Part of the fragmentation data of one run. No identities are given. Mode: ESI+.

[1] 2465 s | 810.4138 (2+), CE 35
665.868,8  666.577,8
680.049,52  680.955,8
722.530,8  736.627,100
737.480,12  788.153,16
793.077,7  801.821,13
1065.463,8  1164.524,19
1165.560,10  1221.567,7

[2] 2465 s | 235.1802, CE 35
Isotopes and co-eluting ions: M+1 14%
86.046,100  87.044,6
166.133,2

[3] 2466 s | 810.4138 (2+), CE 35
665.798,6  666.599,8
679.839,23  680.535,34
722.644,13  736.623,100
737.583,22  787.817,9
788.460,7  802.016,28
1065.435,8  1164.450,18
1165.519,11  1221.569,8

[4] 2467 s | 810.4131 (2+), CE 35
666.028,12  679.830,27
680.469,29  722.663,11
736.562,100  737.543,13
787.834,10  788.638,10
801.848,16  1065.436,8
1164.415,20  1165.522,11
1221.490,8  1222.500,5

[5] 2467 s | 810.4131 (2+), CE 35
666.183,14  679.785,31
680.412,19  681.171,10
722.375,8  722.984,7
736.591,100  737.563,21
788.116,14  801.727,26
1065.426,7  1164.534,17
1165.489,15  1221.495,8

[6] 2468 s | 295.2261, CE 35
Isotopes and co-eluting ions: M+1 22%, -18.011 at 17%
165.208,4  179.164,1
241.186,1  259.217,3
277.190,100

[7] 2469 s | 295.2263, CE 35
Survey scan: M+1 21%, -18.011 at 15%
165.139,3  179.140,1
259.252,3  277.171,100
278.249,4

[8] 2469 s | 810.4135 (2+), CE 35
666.151,12  680.104,45
681.144,8  722.371,7
723.115,7  736.690,100
737.915,5  788.135,15
801.841,13  1065.485,7
1164.530,17  1165.549,10
1221.487,7  1222.518,5

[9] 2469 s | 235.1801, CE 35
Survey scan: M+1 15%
86.043,100  87.051,6
166.160,3

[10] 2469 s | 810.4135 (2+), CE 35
666.168,21  679.830,30
680.511,51  722.672,19
736.362,53  737.069,100
788.184,22  801.384,7
802.180,73  1065.522,9
1164.455,27  1165.503,20
1221.531,12  1222.554,8

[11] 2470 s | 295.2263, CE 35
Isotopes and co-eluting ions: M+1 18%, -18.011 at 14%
165.151,3  179.200,1
277.214,100  278.148,4

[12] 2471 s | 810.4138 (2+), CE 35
666.110,22  680.093,84
681.051,18  722.651,25
736.323,83  737.044,100
787.857,13  788.587,15
802.127,28  1065.393,12
1164.469,33  1165.474,18
1221.527,12  1222.527,11

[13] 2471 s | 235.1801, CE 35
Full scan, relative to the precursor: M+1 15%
86.032,100  87.146,6
166.027,3

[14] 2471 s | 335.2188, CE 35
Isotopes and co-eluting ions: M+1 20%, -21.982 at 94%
109.102,13  145.152,13
151.173,9  159.107,22
161.198,15  173.127,16
187.170,11  201.205,11
207.159,45  243.265,100
261.184,43  277.308,8
279.257,10  317.252,100

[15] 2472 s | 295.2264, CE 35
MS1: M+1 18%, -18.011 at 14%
165.125,3  259.240,2
277.189,100  278.232,5

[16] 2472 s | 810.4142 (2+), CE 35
665.826,12  666.522,15
679.847,53  680.554,41
722.348,16  723.162,14
736.416,100  737.049,93
788.043,24  802.069,22
1065.456,14  1164.445,33
1165.502,20  1221.545,14

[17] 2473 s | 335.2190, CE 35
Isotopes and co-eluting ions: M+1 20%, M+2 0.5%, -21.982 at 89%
151.166,9  161.155,9
173.190,15  207.232,28
225.824,12  227.044,10
243.268,63  244.190,17
261.200,25  277.272,9
299.231,15  316.341,18
317.237,100  318.215,24

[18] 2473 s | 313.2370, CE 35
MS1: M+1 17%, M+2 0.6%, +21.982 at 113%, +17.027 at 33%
95.051,2  109.131,1
123.081,1  239.089,2
247.202,1  257.297,3
277.176,4  285.088,2
295.100,100

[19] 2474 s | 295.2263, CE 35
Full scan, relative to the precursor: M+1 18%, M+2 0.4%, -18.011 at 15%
165.131,3  179.187,1
241.254,1  259.247,2
277.199,100  278.263,4

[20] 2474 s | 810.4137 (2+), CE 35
666.133,20  679.838,55
680.445,31  681.097,12
722.604,23  736.343,100
737.054,84  787.973,21
788.747,12  801.867,18
1065.360,14  1164.467,33
1165.520,17  1221.488,14

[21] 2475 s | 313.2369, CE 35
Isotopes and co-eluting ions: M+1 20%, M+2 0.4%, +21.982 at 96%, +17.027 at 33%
203.958,1  246.043,2
248.115,2  269.881,2
277.319,4  283.984,6
295.072,100

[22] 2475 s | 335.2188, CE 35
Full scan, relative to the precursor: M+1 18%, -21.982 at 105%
108.950,8  131.142,9
145.118,12  147.193,10
159.098,11  161.178,14
173.176,18  207.114,41
215.224,9  243.218,79
261.235,45  291.213,17
299.231,19  317.324,100

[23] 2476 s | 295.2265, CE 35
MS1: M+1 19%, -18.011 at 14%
165.155,2  179.131,2
241.227,1  259.210,2
277.179,100  278.167,5

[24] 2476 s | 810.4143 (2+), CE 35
666.166,14  679.815,32
680.632,28  722.629,12
736.569,100  737.585,17
788.095,17  793.297,6
801.725,12  1065.468,8
1164.489,18  1165.546,10
1221.449,6  1222.556,6

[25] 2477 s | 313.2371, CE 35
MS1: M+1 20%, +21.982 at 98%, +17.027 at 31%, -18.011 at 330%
204.013,1  205.998,1
246.144,4  247.122,1
248.151,3  257.238,2
269.932,4  277.201,4
283.948,8  286.180,1
295.035,100

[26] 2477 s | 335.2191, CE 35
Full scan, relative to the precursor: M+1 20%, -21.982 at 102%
134.970,10  145.130,12
159.154,10  163.160,12
173.173,11  187.186,9
204.980,12  207.108,34
225.082,7  243.287,76
261.243,46  275.260,7
299.289,20  317.275,100

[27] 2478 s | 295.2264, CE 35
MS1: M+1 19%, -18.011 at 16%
179.200,1  259.241,2
277.188,100  278.315,4

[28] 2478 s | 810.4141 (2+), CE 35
665.857,12  679.879,49
680.570,46  722.468,12
723.192,12  736.275,91
737.114,100  787.828,14
788.618,15  802.067,20
1065.422,13  1164.441,32
1165.461,19  1221.506,15

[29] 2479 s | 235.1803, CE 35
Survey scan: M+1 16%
86.044,100  87.065,6
166.115,2

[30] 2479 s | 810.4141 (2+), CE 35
666.112,22  679.790,34
680.561,57  722.638,17
736.435,66  737.105,100
788.166,18  801.895,61
802.564,28  1065.482,13
1164.433,26  1165.521,21
1221.501,11  1222.510,10

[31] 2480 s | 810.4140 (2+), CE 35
665.822,11  666.503,14
680.124,81  681.118,14
722.635,20  736.346,94
737.149,100  787.800,15
793.184,10  802.053,20
1065.442,13  1164.453,31
1165.500,19  1221.471,12

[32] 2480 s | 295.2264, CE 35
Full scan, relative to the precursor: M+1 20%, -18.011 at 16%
165.103,3  179.163,1
241.210,1  259.251,2
277.158,100  278.247,4

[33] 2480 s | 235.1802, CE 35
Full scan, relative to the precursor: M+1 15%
86.034,100  87.100,5
166.145,2

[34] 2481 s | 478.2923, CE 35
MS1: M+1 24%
245.270,2  263.269,6
306.229,2  337.280,81
417.031,4  460.167,100

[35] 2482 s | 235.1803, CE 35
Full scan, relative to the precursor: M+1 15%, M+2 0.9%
86.055,100  87.049,6
166.134,3

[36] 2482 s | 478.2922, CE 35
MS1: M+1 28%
245.300,1  263.249,4
337.242,75  338.327,5
417.250,3  460.116,100
461.176,5

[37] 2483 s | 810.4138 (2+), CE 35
666.191,16  679.862,26
680.566,40  723.083,11
736.649,100  737.472,24
788.137,15  801.824,37
802.534,25  1065.519,8
1164.464,17  1165.490,19
1221.450,8  1222.572,8

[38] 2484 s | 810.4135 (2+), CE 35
665.893,13  666.559,13
679.894,48  680.565,45
722.401,12  723.083,10
736.415,100  737.092,89
788.121,26  801.836,18
1065.468,13  1164.486,29
1165.553,19  1221.513,14

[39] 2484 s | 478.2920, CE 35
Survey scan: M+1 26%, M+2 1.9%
245.120,2  263.332,4
306.345,1  337.265,76
338.371,8  341.355,1
417.048,4  460.130,100
461.210,10

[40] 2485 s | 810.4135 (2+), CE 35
666.218,10  679.901,19
680.520,42  722.786,10
736.328,17  737.036,100
788.304,16  789.057,8
801.822,14  802.537,42
1066.437,9  1164.459,13
1165.523,20  1222.559,10

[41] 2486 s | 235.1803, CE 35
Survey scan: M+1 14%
86.027,100  87.080,6
166.092,2

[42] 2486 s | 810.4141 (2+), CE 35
666.588,15  679.861,31
680.562,56  722.775,19
736.361,54  737.067,100
788.567,17  801.883,43
802.491,37  1065.443,9
1066.482,10  1164.451,23
1165.490,23  1222.544,11

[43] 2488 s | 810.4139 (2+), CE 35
666.084,21  679.777,46
680.614,60  722.650,22
736.381,100  737.127,92
787.871,13  788.489,13
793.180,13  801.803,22
1065.423,13  1164.437,32
1165.473,18  1221.496,13

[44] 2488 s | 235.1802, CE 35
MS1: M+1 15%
86.028,100  87.050,6
166.125,3

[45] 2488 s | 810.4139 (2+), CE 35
666.522,11  679.883,13
680.530,43  722.770,12
736.354,23  737.084,100
788.652,15  801.861,15
802.463,43  1065.439,7
1066.460,9  1164.411,11
1165.480,18  1222.485,7

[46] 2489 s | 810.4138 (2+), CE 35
666.049,20  679.894,52
680.537,46  722.656,23
736.338,100  736.965,66
737.610,30  787.812,14
788.564,17  802.022,19
1065.419,15  1164.399,31
1165.536,19  1221.521,13

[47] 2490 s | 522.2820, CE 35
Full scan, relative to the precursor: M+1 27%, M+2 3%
337.236,100  338.401,2
504.105,10

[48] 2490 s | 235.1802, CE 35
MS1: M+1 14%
86.027,100  87.035,57
151.114,4  166.128,28

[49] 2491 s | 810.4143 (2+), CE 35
666.020,13  679.795,26
680.519,28  722.635,14
736.611,100  737.573,13
788.205,16  793.139,6
801.723,12  1065.454,8
1164.477,18  1165.537,13
1166.549,5  1221.438,8

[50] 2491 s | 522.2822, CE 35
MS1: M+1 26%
337.261,100  338.311,2
504.050,11

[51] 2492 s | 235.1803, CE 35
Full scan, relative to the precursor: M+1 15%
86.082,100  87.074,43
151.099,3  166.061,25

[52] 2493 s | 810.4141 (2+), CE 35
666.113,14  679.763,27
680.602,28  722.991,9
736.586,100  737.542,19
788.079,15  793.257,6
801.765,13  1065.482,8
1164.521,18  1165.494,12
1221.496,7  1222.549,6

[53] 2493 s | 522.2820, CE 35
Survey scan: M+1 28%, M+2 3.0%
337.227,100  338.385,2
504.069,11

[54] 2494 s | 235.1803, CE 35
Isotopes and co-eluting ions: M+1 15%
86.043,100  87.064,56
151.023,3  166.088,26

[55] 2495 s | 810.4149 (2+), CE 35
666.086,13  679.822,27
680.592,42  722.656,14
736.583,100  737.496,22
788.062,14  793.588,10
801.762,14  1065.436,9
1066.527,6  1164.459,21
1165.478,14  1221.527,8

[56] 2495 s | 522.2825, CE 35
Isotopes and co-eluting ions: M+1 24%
337.258,100  338.363,6
504.078,11

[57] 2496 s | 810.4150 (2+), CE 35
665.855,15  666.590,13
680.086,82  681.032,17
722.591,22  736.296,99
737.038,100  787.864,16
788.621,15  801.808,23
1065.440,15  1164.475,30
1165.498,19  1221.477,13

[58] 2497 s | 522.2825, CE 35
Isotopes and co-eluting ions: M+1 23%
337.294,100  338.348,3
502.458,1  504.162,11

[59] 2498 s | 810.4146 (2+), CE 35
666.076,13  679.795,29
680.591,32  722.675,13
736.557,100  737.546,21
788.049,16  793.282,6
801.778,11  1065.464,7
1164.426,18  1165.512,11
1221.446,8  1222.542,6

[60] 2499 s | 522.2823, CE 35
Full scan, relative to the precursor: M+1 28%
337.276,100  504.101,11

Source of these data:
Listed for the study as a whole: Jatropha curcas, blank sample
Acquired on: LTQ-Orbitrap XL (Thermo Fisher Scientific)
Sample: organism: Jatropha curcas; tissue: fruit; isolate: KDRI2022_SE15_JC0002; dev stage: stage 2
Project: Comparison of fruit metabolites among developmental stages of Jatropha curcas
